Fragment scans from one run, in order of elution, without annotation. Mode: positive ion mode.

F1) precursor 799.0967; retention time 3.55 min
217.0174: 55, 411.0473: 100, 502.9668: 9, 587.0544: 67, 605.0717: 34, 781.0815: 33,
799.0945: 22

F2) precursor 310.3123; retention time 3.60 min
95.0987: 3, 97.1039: 3, 101.0562: 9, 121.1019: 3, 195.0368: 8, 232.9814: 26,
268.9926: 9, 275.2773: 14, 293.2087: 15, 293.2760: 28, 310.3130: 100

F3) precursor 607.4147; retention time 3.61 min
137.0991: 6, 165.0907: 97, 205.1219: 6, 217.0187: 5, 371.0506: 4, 413.2678: 11,
429.3734: 33, 607.4134: 100

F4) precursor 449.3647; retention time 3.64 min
59.0660: 30, 116.9678: 76, 146.8706: 5, 152.9027: 16, 170.9140: 11, 195.0372: 60,
212.9618: 25, 244.8207: 20, 254.9982: 63, 262.8416: 28, 279.2354: 29, 330.9315: 8,
346.9342: 16, 372.9792: 33, 388.9645: 30, 388.9744: 42, 389.0551: 42, 406.9764: 9,
431.0270: 100, 431.0441: 27, 431.3473: 36, 449.3631: 100

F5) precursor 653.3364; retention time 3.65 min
329.0974: 16, 352.9999: 15, 369.1857: 38, 409.0644: 14, 447.1672: 8, 541.1559: 58,
597.2180: 100

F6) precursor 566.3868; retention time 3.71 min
116.9675: 7, 117.9712: 5, 195.0363: 28, 196.0399: 14, 311.9996: 4, 329.0061: 11,
330.0129: 9, 371.0535: 53, 372.0582: 100, 548.3795: 71

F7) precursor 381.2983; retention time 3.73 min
195.0345: 11, 298.9536: 3, 303.9671: 10, 381.2948: 100

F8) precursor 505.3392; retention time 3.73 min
59.0664: 13, 195.0338: 14, 505.3433: 100

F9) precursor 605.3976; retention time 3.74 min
217.0163: 94, 411.0487: 100, 545.3041: 4, 561.3003: 4, 587.0505: 21, 587.0757: 7,
605.4034: 84

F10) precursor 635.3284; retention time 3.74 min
159.0853: 2, 163.1133: 2, 215.1451: 2, 219.1748: 6, 223.0489: 2, 279.1188: 3,
361.1058: 2, 467.1448: 3, 523.2047: 12, 523.2298: 3, 579.2601: 34, 635.3282: 100

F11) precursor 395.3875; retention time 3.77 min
98.9424: 8, 123.1209: 6, 140.9857: 13, 195.0321: 5, 201.0444: 100, 232.9856: 8,
233.9875: 7, 237.2236: 4, 293.0046: 7, 294.0068: 7, 377.3783: 15, 395.3893: 31

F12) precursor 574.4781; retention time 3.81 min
95.0844: 6, 152.9963: 6, 173.1361: 9, 195.0358: 27, 196.0471: 9, 203.1412: 4,
277.2172: 19, 279.2315: 12, 296.2296: 5, 387.3335: 4, 445.3445: 5, 514.3222: 15,
521.4294: 7, 539.4353: 5, 539.4543: 7, 557.4603: 100, 574.4848: 72

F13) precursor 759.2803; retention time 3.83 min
59.0650: 7, 195.0367: 9, 329.0074: 11, 371.0541: 97, 430.0907: 5, 565.0844: 35,
699.2283: 25, 759.2860: 100

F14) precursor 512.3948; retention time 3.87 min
195.0354: 6, 305.3287: 19, 390.9884: 28, 407.3532: 36, 421.3717: 100, 431.3467: 28,
449.3652: 28, 459.3895: 15, 467.3664: 15, 467.3801: 23, 477.3483: 29, 477.3633: 10,
495.3690: 55, 512.3985: 74

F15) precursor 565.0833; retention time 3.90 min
116.9682: 5, 195.0357: 29, 268.9497: 5, 310.9957: 5, 329.0072: 14, 371.0540: 100,
565.0848: 9

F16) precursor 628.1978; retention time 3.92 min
207.0337: 6, 223.0629: 21, 266.9999: 19, 281.0529: 29, 297.0833: 10, 341.0209: 18,
355.0692: 82, 371.1016: 100, 429.0896: 14, 445.1196: 30, 593.1590: 9, 611.1678: 7,
628.1964: 46

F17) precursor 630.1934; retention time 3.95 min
223.0596: 7, 223.0817: 12, 224.0594: 16, 225.0609: 15, 266.9979: 10, 268.9948: 10,
281.0568: 13, 283.0564: 9, 299.0855: 8, 341.0172: 11, 342.0318: 9, 343.0121: 11,
343.0343: 9, 355.0709: 42, 356.0768: 23, 357.0670: 100, 371.0994: 39, 371.1146: 6,
373.0954: 44, 431.0836: 13, 447.1229: 55, 630.1959: 44

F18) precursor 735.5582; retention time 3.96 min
184.0732: 100, 206.0881: 10, 223.1060: 10, 224.0958: 10, 225.1026: 7, 287.1225: 51,
305.1371: 85, 461.8872: 10, 463.3253: 20, 481.3465: 40

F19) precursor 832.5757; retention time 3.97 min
184.0743: 15, 195.0364: 3, 195.0476: 1, 196.0368: 1, 355.0640: 7, 647.3007: 1,
688.4481: 3, 772.3807: 1, 772.5159: 4, 814.5204: 2, 814.5900: 1, 832.5714: 100

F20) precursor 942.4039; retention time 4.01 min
116.9656: 4, 195.0361: 44, 736.2380: 3, 748.3722: 19, 841.3602: 2, 899.8472: 4,
924.2398: 4, 942.4032: 100

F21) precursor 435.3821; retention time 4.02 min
116.9623: 14, 116.9766: 8, 157.0169: 8, 195.0351: 100, 288.8853: 7, 315.0026: 11,
374.9590: 8, 374.9976: 33, 435.3846: 40

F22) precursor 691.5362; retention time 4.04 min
184.0728: 36, 413.2670: 4, 437.3101: 4, 631.1650: 3, 631.2553: 5, 631.3723: 5,
673.5731: 3, 691.5358: 100

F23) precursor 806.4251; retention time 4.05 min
59.0640: 10, 184.0689: 15, 413.2699: 5, 416.2188: 7, 612.2061: 2, 806.4259: 100

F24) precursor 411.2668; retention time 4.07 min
175.0158: 7, 217.0175: 100, 231.0808: 6, 355.2065: 10, 411.2668: 11

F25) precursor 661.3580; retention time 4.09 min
116.9684: 9, 134.9775: 5, 195.0358: 93, 659.3052: 5, 661.3593: 100

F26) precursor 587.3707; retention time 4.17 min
116.9635: 9, 134.9789: 4, 195.0354: 54, 196.0370: 3, 217.0158: 8, 393.0372: 44,
393.0760: 4, 393.3004: 18, 527.0771: 2, 587.3735: 100

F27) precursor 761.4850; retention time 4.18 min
184.0715: 14, 219.1756: 61, 688.4045: 4, 744.4602: 7, 761.4898: 100

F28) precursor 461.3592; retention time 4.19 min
195.0332: 10, 461.3603: 100

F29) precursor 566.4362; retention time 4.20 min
116.9681: 6, 195.0358: 17, 196.0380: 10, 329.0053: 6, 330.0121: 11, 369.3541: 20,
371.0562: 47, 372.0594: 100, 548.3878: 7

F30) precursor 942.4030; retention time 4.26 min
116.9683: 3, 195.0361: 70, 748.3633: 8, 779.2912: 10, 840.2406: 8, 942.3996: 100

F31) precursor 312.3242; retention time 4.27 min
118.0870: 100, 195.0377: 5, 312.3268: 82

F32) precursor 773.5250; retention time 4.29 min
184.0733: 65, 195.0369: 13, 385.2211: 8, 579.4234: 13, 579.4608: 100, 713.4626: 15,
714.4370: 11, 773.5163: 76

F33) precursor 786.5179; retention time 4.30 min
59.0658: 6, 59.0814: 2, 124.9979: 3, 184.0711: 26, 195.0380: 3, 207.9910: 3,
221.1447: 2, 350.1779: 2, 486.4389: 3, 487.4739: 4, 579.5282: 3, 610.4118: 10,
611.4194: 2, 669.4929: 4, 734.4281: 2, 768.4383: 4, 768.5175: 5, 768.5285: 3,
786.5213: 100

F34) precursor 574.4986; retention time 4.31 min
185.1463: 4, 191.1775: 5, 195.0399: 17, 231.2138: 6, 369.3252: 4, 401.4142: 7,
419.4259: 18, 437.4340: 70, 465.4282: 35, 501.3185: 7, 514.3342: 14, 521.4783: 15,
539.4548: 8, 539.4785: 7, 557.4656: 100

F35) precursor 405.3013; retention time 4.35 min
71.0885: 7, 85.1071: 6, 116.9698: 30, 149.0265: 26, 195.0365: 100, 211.0250: 6,
405.2986: 80

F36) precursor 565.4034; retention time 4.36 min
195.0367: 22, 310.9983: 5, 329.0063: 13, 371.0540: 100, 565.4036: 4

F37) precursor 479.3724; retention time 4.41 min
179.1084: 3, 195.0346: 17, 201.0424: 10, 208.0274: 7, 223.0615: 19, 266.9971: 8,
267.9949: 4, 281.0492: 8, 281.0576: 21, 282.0433: 16, 298.0860: 4, 314.9597: 13,
314.9685: 21, 356.0647: 27, 372.1013: 34, 375.3617: 5, 461.3628: 10, 479.3771: 100

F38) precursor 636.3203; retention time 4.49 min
223.0510: 4, 279.1140: 6, 335.1802: 4, 339.8861: 19, 355.8906: 7, 371.8736: 6,
441.9876: 85, 507.1674: 21, 515.8955: 5, 531.9005: 5, 563.2332: 22, 618.0102: 78,
619.2956: 100

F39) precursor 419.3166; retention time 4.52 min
71.0883: 5, 149.0221: 84, 149.0327: 15, 195.0379: 9, 279.0553: 31, 314.9938: 100,
333.1770: 23

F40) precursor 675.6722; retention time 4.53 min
184.0732: 100, 185.0762: 32, 186.0784: 17

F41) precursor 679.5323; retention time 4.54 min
59.0664: 4, 466.4691: 10, 496.4734: 26, 619.2993: 5, 619.3820: 6, 619.4042: 8,
620.4634: 54, 679.5359: 100

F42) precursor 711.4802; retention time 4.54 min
59.0652: 12, 162.9561: 6, 184.0724: 3, 222.0160: 2, 416.1879: 12, 475.2600: 23,
613.1625: 3, 652.4082: 22, 652.4684: 3, 653.3514: 1, 655.1537: 8, 711.4857: 100

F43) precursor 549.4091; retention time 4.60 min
59.0626: 2, 133.1128: 2, 145.0980: 1, 147.0203: 5, 147.1167: 3, 171.1201: 2,
173.1341: 1, 175.1554: 2, 209.1313: 4, 217.0217: 1, 249.1658: 2, 253.1935: 3,
265.1884: 2, 319.2513: 2, 321.0291: 6, 323.2350: 3, 345.2610: 2, 377.0904: 23,
403.2995: 2, 405.2221: 1, 413.2755: 2, 428.3638: 2, 428.9246: 2, 433.1559: 12,
489.0305: 2, 489.2205: 23, 489.2538: 2, 549.4125: 100

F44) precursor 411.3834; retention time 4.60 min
109.1020: 25, 127.1104: 5, 217.0182: 100, 393.3705: 7, 411.3863: 22

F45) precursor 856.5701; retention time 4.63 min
59.0607: 17, 184.0726: 100

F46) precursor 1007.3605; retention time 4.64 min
479.0823: 4, 895.2333: 43, 951.2920: 24, 1007.3550: 100

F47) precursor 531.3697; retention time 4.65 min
59.0680: 100, 59.0772: 33, 195.0401: 20, 531.3641: 83

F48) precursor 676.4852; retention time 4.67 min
184.0736: 49, 616.1750: 11, 659.3734: 2, 676.4891: 100

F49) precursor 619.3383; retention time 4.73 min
433.1494: 12, 453.1297: 59, 509.1945: 100

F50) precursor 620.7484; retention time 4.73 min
184.0765: 4, 223.0518: 14, 271.2060: 19, 279.1158: 25, 297.1251: 6, 335.1774: 24,
397.0615: 5, 433.1582: 9, 453.1253: 34, 509.1870: 100, 563.4504: 5, 565.2476: 88

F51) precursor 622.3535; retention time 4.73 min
215.1431: 5, 216.1467: 4, 223.0523: 22, 224.0553: 11, 271.2061: 10, 272.2094: 13,
279.1149: 18, 280.1182: 15, 335.1772: 13, 336.1814: 18, 397.0605: 6, 398.0629: 6,
433.1547: 8, 434.1585: 10, 453.1232: 19, 454.1272: 31, 509.1860: 40, 510.1895: 100,
565.2482: 13, 566.2514: 63, 620.3419: 6

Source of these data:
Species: Homo sapiens
Sample: method: QTOF positive mode; material: plasma
Data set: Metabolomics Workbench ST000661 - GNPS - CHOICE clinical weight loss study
